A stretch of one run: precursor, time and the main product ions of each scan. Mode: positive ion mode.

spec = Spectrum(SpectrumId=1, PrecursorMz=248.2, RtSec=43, mass=[81.2, 84.2, 85.0, 130.4, 163.9, 173.5, 187.2, 197.1, 207.3, 217.4, 223.2, 225.2, 225.2, 225.2, 243.2, 248.3, 248.4, 248.4], h=[5, 10, 14, 4, 5, 18, 4, 13, 5, 6, 5, 100, 9, 4, 5, 6, 9, 9])

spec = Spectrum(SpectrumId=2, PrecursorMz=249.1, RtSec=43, mass=[59.1, 85.0, 103.1, 121.1, 126.1, 144.1, 157.1, 173.5, 175.1, 180.2, 185.2, 193.1, 203.2, 208.2, 221.1, 249.4, 249.4, 249.4], h=[10, 100, 20, 7, 35, 39, 33, 16, 10, 23, 65, 22, 16, 17, 7, 6, 11, 18])

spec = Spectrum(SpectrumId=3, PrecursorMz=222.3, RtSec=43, mass=[55.0, 58.1, 71.0, 91.1, 112.1, 116.1, 119.2, 130.1, 134.1, 135.2, 140.1, 158.1, 173.5, 181.2, 222.2, 222.3, 222.4, 222.4], h=[8, 15, 13, 9, 100, 15, 8, 15, 10, 16, 41, 20, 10, 17, 8, 29, 11, 8])

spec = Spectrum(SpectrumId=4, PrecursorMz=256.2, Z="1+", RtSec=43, mass=[85.0, 133.0, 159.1, 177.1, 195.1, 205.1, 218.2, 223.2, 233.2, 233.2, 251.2, 256.5], h=[10, 9, 8, 13, 100, 6, 7, 28, 12, 7, 55, 5])

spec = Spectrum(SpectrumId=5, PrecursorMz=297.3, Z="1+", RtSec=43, mass=[85.0, 159.1, 177.1, 195.1, 205.1, 215.1, 223.2, 233.2, 234.2, 251.2, 256.2], h=[5, 5, 32, 13, 22, 12, 5, 100, 6, 19, 5])

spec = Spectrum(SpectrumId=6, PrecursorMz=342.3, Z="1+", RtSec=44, mass=[91.1, 162.2, 173.5, 219.2, 242.2, 245.2, 260.2, 263.2, 264.2, 273.2, 274.2, 281.2, 291.2, 292.2, 301.4, 301.4, 319.2, 342.5], h=[32, 24, 7, 12, 5, 22, 6, 48, 10, 100, 18, 6, 68, 13, 9, 11, 8, 6])

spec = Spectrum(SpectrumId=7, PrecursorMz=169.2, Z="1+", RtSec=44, mass=[69.1, 82.1, 87.1, 100.1, 105.1, 110.1, 118.2, 123.1, 128.1, 136.2, 141.2, 146.2, 151.2, 159.2, 164.2, 169.2], h=[11, 6, 16, 32, 22, 5, 59, 6, 85, 88, 7, 100, 10, 8, 33, 11])

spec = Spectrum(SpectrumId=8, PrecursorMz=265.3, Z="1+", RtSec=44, mass=[191.2, 201.2, 219.2, 220.2, 242.2], h=[19, 20, 100, 4, 8])

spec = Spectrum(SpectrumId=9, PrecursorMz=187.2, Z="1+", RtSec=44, mass=[100.1, 118.2, 128.1, 136.2, 146.2, 159.2, 164.2, 169.2], h=[5, 35, 12, 59, 100, 8, 40, 10])

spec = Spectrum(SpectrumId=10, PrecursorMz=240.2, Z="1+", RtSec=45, mass=[57.0, 85.0, 91.1, 103.1, 114.1, 121.1, 130.1, 133.1, 158.1, 161.1, 173.5, 189.1, 199.1, 199.2, 207.2, 217.2, 235.2, 240.4], h=[5, 100, 5, 19, 7, 7, 10, 4, 7, 7, 7, 14, 13, 4, 6, 61, 22, 16])

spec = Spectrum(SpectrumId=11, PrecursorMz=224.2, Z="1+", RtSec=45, mass=[57.0, 73.0, 93.2, 98.1, 114.1, 132.1, 142.1, 160.1, 165.2, 191.2, 201.2, 219.2, 224.4], h=[10, 4, 10, 7, 100, 18, 55, 24, 7, 7, 9, 12, 20])

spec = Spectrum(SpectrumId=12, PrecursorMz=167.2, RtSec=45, mass=[57.0, 85.0, 103.1, 121.1, 126.1, 144.1], h=[8, 100, 25, 10, 5, 6])

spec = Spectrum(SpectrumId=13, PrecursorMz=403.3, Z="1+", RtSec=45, mass=[81.0, 91.1, 165.1, 173.5, 177.1, 221.2, 223.2, 269.2, 279.2, 289.2, 291.2, 292.2, 337.2, 337.2, 364.4, 377.3], h=[18, 100, 33, 12, 11, 23, 7, 7, 20, 14, 47, 9, 8, 28, 7, 5])

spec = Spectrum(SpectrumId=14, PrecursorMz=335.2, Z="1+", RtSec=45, mass=[60.1, 61.4, 62.1, 67.2, 73.2, 81.0, 91.1, 146.8, 153.0, 165.1, 173.5, 174.3, 205.2, 223.2, 233.2, 275.4, 326.9], h=[5, 6, 6, 6, 6, 37, 100, 9, 6, 42, 10, 7, 23, 16, 9, 7, 6])

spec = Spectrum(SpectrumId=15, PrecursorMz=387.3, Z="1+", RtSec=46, mass=[81.0, 91.1, 165.1, 173.5, 205.2, 206.2, 251.2, 267.3, 273.2, 279.2, 319.3, 320.3, 387.6], h=[5, 100, 27, 6, 71, 8, 7, 4, 6, 14, 42, 13, 11])

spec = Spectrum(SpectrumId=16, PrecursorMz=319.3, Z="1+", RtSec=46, mass=[81.0, 91.1, 165.1, 173.5, 183.1, 205.2, 251.2, 279.2, 319.4, 319.5, 319.5], h=[50, 100, 85, 8, 5, 36, 8, 8, 6, 12, 14])

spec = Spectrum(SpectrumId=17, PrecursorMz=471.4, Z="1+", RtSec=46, mass=[81.0, 83.0, 91.1, 97.0, 159.1, 165.1, 217.1, 219.1, 221.2, 223.1, 227.2, 279.2, 280.2, 289.2, 291.2, 337.2, 347.2, 405.2], h=[100, 38, 60, 18, 16, 92, 20, 17, 26, 13, 15, 60, 22, 33, 13, 48, 40, 23])

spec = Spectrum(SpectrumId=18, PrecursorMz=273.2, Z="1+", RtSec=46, mass=[91.1, 165.1, 205.2, 273.4], h=[100, 11, 12, 12])

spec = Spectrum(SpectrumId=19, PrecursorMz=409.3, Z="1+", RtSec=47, mass=[81.0, 83.0, 91.1, 97.0, 99.0, 159.1, 165.1, 167.1, 173.5, 205.2, 223.1, 225.1, 227.2, 233.1, 273.2, 281.1, 283.1, 363.4], h=[52, 21, 68, 18, 7, 21, 100, 6, 11, 17, 41, 19, 15, 10, 22, 5, 12, 11])

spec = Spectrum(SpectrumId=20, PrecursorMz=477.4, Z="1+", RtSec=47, mass=[81.0, 83.0, 91.1, 97.0, 99.0, 165.1, 223.1, 225.1, 227.2, 233.1, 273.2, 281.1, 283.1, 291.2, 293.2, 341.1, 351.2, 409.2], h=[78, 26, 19, 29, 12, 100, 61, 39, 8, 19, 10, 11, 31, 22, 13, 15, 9, 8])

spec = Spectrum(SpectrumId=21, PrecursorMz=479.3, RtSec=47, mass=[81.0, 83.0, 165.1, 173.5, 245.1, 353.2, 363.4, 364.4], h=[35, 17, 9, 5, 4, 13, 100, 6])

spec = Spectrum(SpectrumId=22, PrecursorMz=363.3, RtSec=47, mass=[81.0, 83.0, 165.1, 173.5, 187.2, 199.2, 223.1, 227.1, 233.3, 245.1, 271.3, 295.2, 305.4, 363.4, 363.4, 363.5, 363.5, 363.5], h=[21, 8, 12, 1, 2, 1, 1, 2, 1, 1, 6, 6, 3, 100, 6, 2, 1, 2])

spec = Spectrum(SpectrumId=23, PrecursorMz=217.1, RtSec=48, mass=[58.1, 81.0, 82.1, 91.1, 125.1, 139.2, 199.2, 217.2, 217.3, 217.3, 217.3], h=[5, 100, 18, 20, 6, 4, 20, 5, 56, 27, 13])

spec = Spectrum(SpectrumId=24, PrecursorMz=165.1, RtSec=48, mass=[57.1, 61.1, 63.0, 63.1, 71.1, 83.1, 100.1, 101.1, 103.1, 118.2, 119.2, 119.2, 137.2, 165.1, 165.1, 165.2, 165.2, 165.3], h=[2, 6, 9, 5, 2, 2, 5, 14, 5, 1, 3, 2, 3, 100, 18, 9, 2, 2])

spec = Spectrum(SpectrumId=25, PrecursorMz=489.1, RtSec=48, mass=[81.0, 83.0, 139.0, 141.0, 165.1, 173.5, 197.1, 199.1, 223.1, 255.1, 257.1, 313.4, 315.1, 327.6, 353.2, 363.4], h=[100, 27, 22, 8, 19, 22, 34, 20, 6, 43, 50, 6, 5, 9, 6, 25])

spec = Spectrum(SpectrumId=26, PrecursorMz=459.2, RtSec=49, mass=[81.0, 83.0, 146.8, 157.1, 165.1, 167.1, 173.5, 223.1, 225.1, 245.1, 281.1, 283.1, 285.1, 299.2, 305.1, 341.1, 343.1, 401.5], h=[22, 9, 6, 10, 100, 10, 7, 50, 39, 7, 14, 23, 6, 6, 6, 18, 9, 10])

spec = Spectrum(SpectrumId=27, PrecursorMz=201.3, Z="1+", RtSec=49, mass=[81.2, 95.2, 102.2, 132.1, 137.2, 150.2, 165.3, 186.3, 201.3], h=[4, 4, 6, 6, 13, 8, 5, 88, 100])

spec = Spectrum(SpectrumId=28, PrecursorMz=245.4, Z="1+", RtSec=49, mass=[72.2, 137.2, 150.2, 151.2, 168.3, 184.3, 186.3, 197.3, 199.3, 209.3, 227.3, 230.3, 245.4, 245.4], h=[6, 6, 3, 3, 2, 5, 42, 2, 3, 6, 2, 19, 100, 3])

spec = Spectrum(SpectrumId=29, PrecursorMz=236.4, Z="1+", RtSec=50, mass=[57.1, 58.1, 60.1, 84.1, 85.1, 97.1, 98.2, 100.2, 126.2, 138.2, 144.2, 144.2, 168.2, 186.3, 204.3, 236.3, 236.4, 236.4], h=[5, 6, 5, 8, 2, 3, 4, 5, 15, 21, 8, 4, 4, 5, 5, 5, 20, 100])

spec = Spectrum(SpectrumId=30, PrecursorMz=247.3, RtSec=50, mass=[69.1, 72.2, 83.1, 99.1, 111.2, 126.2, 128.2, 188.3, 201.3, 229.3, 232.3, 247.3, 247.3, 247.4, 247.4, 247.4, 247.4, 247.4], h=[2, 4, 3, 3, 4, 3, 4, 3, 4, 4, 3, 100, 17, 17, 5, 20, 5, 3])

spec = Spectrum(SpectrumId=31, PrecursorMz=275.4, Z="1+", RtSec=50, mass=[140.2, 152.2, 167.2, 184.2, 200.3, 201.3, 211.3, 212.3, 212.3, 213.3, 227.3, 228.3, 229.3, 239.3, 260.4, 275.3, 275.4, 275.4], h=[2, 2, 5, 2, 15, 2, 3, 1, 2, 4, 4, 2, 5, 2, 19, 2, 100, 2])

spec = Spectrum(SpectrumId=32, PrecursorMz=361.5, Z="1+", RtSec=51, mass=[185.3, 187.2, 244.3, 245.4, 269.4, 270.4, 271.4, 288.4, 294.4, 297.4, 298.4, 316.4, 329.5, 330.5, 332.5, 347.5], h=[7, 10, 7, 15, 38, 100, 10, 8, 11, 30, 9, 13, 47, 8, 11, 27])

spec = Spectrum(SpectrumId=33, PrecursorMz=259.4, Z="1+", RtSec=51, mass=[151.2, 153.2, 163.2, 170.2, 184.3, 185.3, 199.3, 208.3, 211.3, 212.3, 213.3, 214.3, 223.3, 241.4, 244.3, 259.4], h=[2, 1, 1, 1, 25, 5, 2, 2, 1, 4, 10, 1, 5, 1, 26, 100])

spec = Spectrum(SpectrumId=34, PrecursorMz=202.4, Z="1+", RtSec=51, mass=[57.1, 62.1, 84.2, 85.1, 102.2, 123.2, 202.4], h=[3, 24, 3, 7, 60, 4, 100])

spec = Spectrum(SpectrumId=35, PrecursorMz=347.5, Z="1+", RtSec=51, mass=[186.3, 211.3, 238.3, 244.3, 254.3, 255.4, 257.4, 269.4, 270.4, 279.4, 282.4, 288.4, 314.4, 317.4, 332.5, 347.5], h=[5, 7, 2, 2, 2, 11, 2, 4, 4, 2, 3, 7, 7, 3, 4, 100])

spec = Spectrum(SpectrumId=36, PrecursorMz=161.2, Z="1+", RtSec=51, mass=[61.1, 71.1, 99.1, 161.2], h=[28, 69, 100, 93])

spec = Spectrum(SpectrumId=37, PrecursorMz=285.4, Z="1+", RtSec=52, mass=[138.2, 193.3, 195.3, 197.3, 224.3, 225.3, 226.4, 239.3, 239.4, 244.3, 252.4, 253.4, 270.4, 285.4, 285.4, 285.5], h=[1, 1, 3, 19, 10, 10, 5, 15, 8, 3, 12, 2, 17, 1, 100, 1])

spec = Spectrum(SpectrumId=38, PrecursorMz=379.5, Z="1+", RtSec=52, mass=[98.2, 105.1, 126.2, 138.2, 168.2, 174.3, 186.3, 203.3, 204.3, 217.3, 232.3, 250.3, 361.5, 379.5, 379.5, 379.6, 379.6, 379.6], h=[2, 2, 6, 9, 4, 2, 3, 2, 3, 2, 32, 44, 3, 100, 4, 4, 7, 4])

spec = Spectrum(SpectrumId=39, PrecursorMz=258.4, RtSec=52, mass=[104.2, 125.1, 146.9, 151.2, 153.2, 170.2, 184.3, 185.3, 199.3, 212.3, 213.3, 214.3, 217.3, 223.3, 244.3, 258.4, 258.4, 258.4], h=[29, 5, 5, 8, 7, 8, 100, 19, 9, 14, 45, 6, 35, 18, 97, 84, 11, 9])

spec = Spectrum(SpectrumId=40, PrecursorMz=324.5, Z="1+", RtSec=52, mass=[74.1, 85.1, 87.1, 88.2, 97.1, 98.2, 118.2, 127.2, 130.2, 144.2, 146.2, 160.3, 274.4, 292.4, 306.5, 324.5, 324.5, 324.5], h=[19, 25, 11, 11, 12, 11, 12, 11, 36, 10, 15, 22, 15, 43, 43, 16, 100, 19])

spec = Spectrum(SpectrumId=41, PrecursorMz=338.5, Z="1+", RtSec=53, mass=[74.1, 85.1, 87.1, 88.2, 98.2, 116.2, 118.2, 127.2, 130.2, 144.2, 160.3, 174.3, 192.3, 306.5, 320.5, 338.5, 338.5, 338.5], h=[19, 13, 10, 17, 12, 8, 18, 7, 10, 10, 47, 36, 16, 19, 19, 15, 26, 100])

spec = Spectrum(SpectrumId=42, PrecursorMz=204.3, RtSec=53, mass=[60.1, 69.1, 81.1, 84.1, 85.1, 96.1, 97.1, 98.2, 109.1, 126.2, 138.2, 144.2, 168.2, 186.3, 204.3, 204.3, 204.3, 204.3], h=[10, 6, 6, 50, 8, 24, 11, 18, 6, 58, 100, 48, 10, 10, 7, 8, 8, 5])

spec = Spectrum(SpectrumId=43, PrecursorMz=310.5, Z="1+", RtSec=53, mass=[58.1, 74.1, 85.1, 87.1, 98.2, 116.2, 130.2, 135.2, 146.2, 173.5, 260.4, 274.4, 278.4, 292.4, 310.4, 310.5, 310.5, 310.5], h=[7, 22, 7, 12, 10, 18, 26, 7, 10, 8, 15, 17, 34, 59, 15, 100, 43, 13])

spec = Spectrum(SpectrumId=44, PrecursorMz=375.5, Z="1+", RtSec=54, mass=[85.1, 138.2, 244.3, 245.4, 256.4, 257.4, 283.4, 310.4, 311.4, 315.4, 316.4, 331.5, 342.5, 358.5, 360.5, 375.5, 375.5, 375.5], h=[3, 4, 4, 3, 5, 5, 4, 5, 3, 4, 9, 16, 3, 3, 3, 4, 8, 100])

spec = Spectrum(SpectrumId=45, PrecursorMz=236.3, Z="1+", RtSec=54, mass=[58.1, 60.1, 84.1, 96.1, 97.1, 98.2, 109.1, 126.2, 138.2, 144.2, 168.2, 186.3, 204.3, 236.3, 236.3, 236.4, 236.4, 236.4], h=[8, 7, 38, 13, 8, 13, 4, 63, 78, 33, 17, 20, 19, 15, 7, 46, 100, 21])

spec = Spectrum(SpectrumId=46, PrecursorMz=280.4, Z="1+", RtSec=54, mass=[74.1, 85.1, 111.2, 134.2, 152.2, 173.5, 212.3, 220.3, 230.3, 244.4, 248.4, 262.4, 280.4, 280.4, 280.4, 280.4, 280.5, 280.5], h=[14, 8, 9, 9, 8, 12, 13, 10, 21, 15, 36, 59, 46, 47, 80, 100, 9, 32])

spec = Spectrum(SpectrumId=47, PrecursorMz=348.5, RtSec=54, mass=[135.2, 181.2, 187.3, 211.3, 212.3, 255.3, 256.4, 270.4, 271.4, 280.4, 283.4, 289.4, 315.4, 318.5, 331.5, 333.5, 348.5, 348.5], h=[1, 1, 2, 2, 4, 3, 8, 4, 3, 2, 2, 6, 5, 2, 3, 3, 100, 8])

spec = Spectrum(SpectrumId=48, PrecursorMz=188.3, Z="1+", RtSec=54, mass=[55.1, 60.1, 69.1, 72.1, 82.1, 83.1, 84.1, 85.1, 86.1, 110.2, 111.2, 126.2, 128.2, 146.2, 152.2, 170.2, 188.3, 188.3], h=[18, 29, 8, 21, 15, 67, 70, 33, 21, 33, 65, 34, 94, 19, 33, 44, 100, 25])

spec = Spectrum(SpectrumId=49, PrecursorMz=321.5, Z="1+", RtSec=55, mass=[98.2, 126.2, 128.2, 134.2, 135.2, 162.3, 173.5, 194.3, 235.3, 253.4, 257.1, 262.4, 285.4, 289.4, 303.5, 321.4, 321.5, 321.5], h=[10, 10, 10, 10, 10, 24, 16, 10, 14, 14, 13, 19, 12, 14, 27, 24, 28, 100])

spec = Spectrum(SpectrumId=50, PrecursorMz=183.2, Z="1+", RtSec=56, mass=[57.0, 73.0, 91.0, 114.1, 119.1, 123.2, 132.1, 142.1, 155.1, 160.1], h=[13, 23, 12, 100, 11, 6, 54, 12, 9, 18])

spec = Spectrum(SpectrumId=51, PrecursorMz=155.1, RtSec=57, mass=[73.0, 91.0, 109.1, 114.1, 114.2, 132.1], h=[89, 70, 8, 100, 10, 25])

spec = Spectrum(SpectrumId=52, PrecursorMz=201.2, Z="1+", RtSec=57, mass=[57.0, 81.2, 95.2, 114.1, 116.1, 123.2, 132.1, 134.1, 150.1, 151.2, 160.1, 178.2, 186.3, 201.3, 201.3], h=[6, 7, 8, 11, 42, 10, 100, 4, 17, 6, 29, 8, 6, 9, 6])

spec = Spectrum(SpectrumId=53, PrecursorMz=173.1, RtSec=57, mass=[56.0, 73.0, 85.1, 91.0, 91.0, 99.1, 109.0, 109.2, 114.1, 115.1, 132.1, 132.1, 150.1, 150.1, 168.1, 173.1, 173.2, 173.3], h=[21, 25, 13, 82, 20, 32, 18, 11, 41, 27, 41, 75, 100, 39, 11, 10, 30, 21])

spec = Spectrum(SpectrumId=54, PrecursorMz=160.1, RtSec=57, mass=[57.0, 60.1, 71.0, 73.0, 74.1, 83.1, 86.1, 91.0, 100.2, 101.2, 114.1, 116.1, 132.1, 150.1, 160.2, 160.3], h=[29, 8, 6, 23, 6, 6, 5, 13, 5, 4, 57, 22, 100, 23, 6, 12])

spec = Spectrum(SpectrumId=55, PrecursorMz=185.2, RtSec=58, mass=[55.1, 79.1, 85.0, 97.2, 103.1, 107.2, 117.1, 118.1, 121.1, 121.1, 125.2, 126.1, 144.1, 149.2, 162.2, 167.3], h=[4, 5, 100, 8, 27, 7, 10, 13, 6, 11, 8, 9, 13, 6, 8, 8])

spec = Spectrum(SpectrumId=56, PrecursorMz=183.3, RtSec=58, mass=[57.0, 73.0, 91.0, 98.1, 114.1, 119.1, 123.2, 132.1, 142.1, 160.1], h=[19, 13, 9, 5, 100, 6, 5, 18, 18, 7])

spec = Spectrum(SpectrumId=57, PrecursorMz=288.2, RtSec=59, mass=[86.1, 173.5, 181.1, 208.2, 209.1, 227.1, 237.1, 250.2, 255.1, 265.1, 283.2, 288.5], h=[5, 11, 6, 5, 16, 100, 7, 5, 26, 12, 29, 4])

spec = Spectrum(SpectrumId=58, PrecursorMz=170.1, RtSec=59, mass=[55.1, 56.0, 82.1, 83.1, 84.1, 86.1, 97.1, 110.2, 111.2, 115.1, 128.2, 129.1, 138.1, 147.1, 152.2, 170.2, 170.3, 170.3], h=[8, 29, 8, 28, 17, 6, 6, 16, 27, 100, 37, 42, 8, 28, 5, 6, 17, 10])

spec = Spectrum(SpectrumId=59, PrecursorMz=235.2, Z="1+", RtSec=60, mass=[73.0, 74.1, 114.1, 126.2, 132.1, 134.2, 138.2, 171.1, 173.5, 175.3, 189.1, 194.1, 212.2, 217.3, 235.3, 235.4, 235.4, 235.4], h=[7, 5, 64, 5, 15, 6, 4, 35, 10, 5, 29, 100, 22, 4, 6, 6, 9, 8])

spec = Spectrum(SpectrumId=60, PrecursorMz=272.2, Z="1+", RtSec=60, mass=[70.1, 85.0, 124.2, 135.2, 146.9, 175.1, 193.1, 211.1, 221.1, 231.3, 249.1, 254.4, 272.3, 272.4, 272.4, 272.4, 272.4, 272.4], h=[16, 19, 9, 16, 9, 20, 23, 10, 10, 100, 19, 11, 10, 12, 64, 10, 24, 9])

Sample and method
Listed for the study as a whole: Synechococcus, environmental samples
Mass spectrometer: Orbitrap ID-X
Method: Orbitrap ID-X, positive mode, MS2
Extract: PPL solid-phase extraction
Study: DOM Interlab-LCMS 2021 - lab13
Accession: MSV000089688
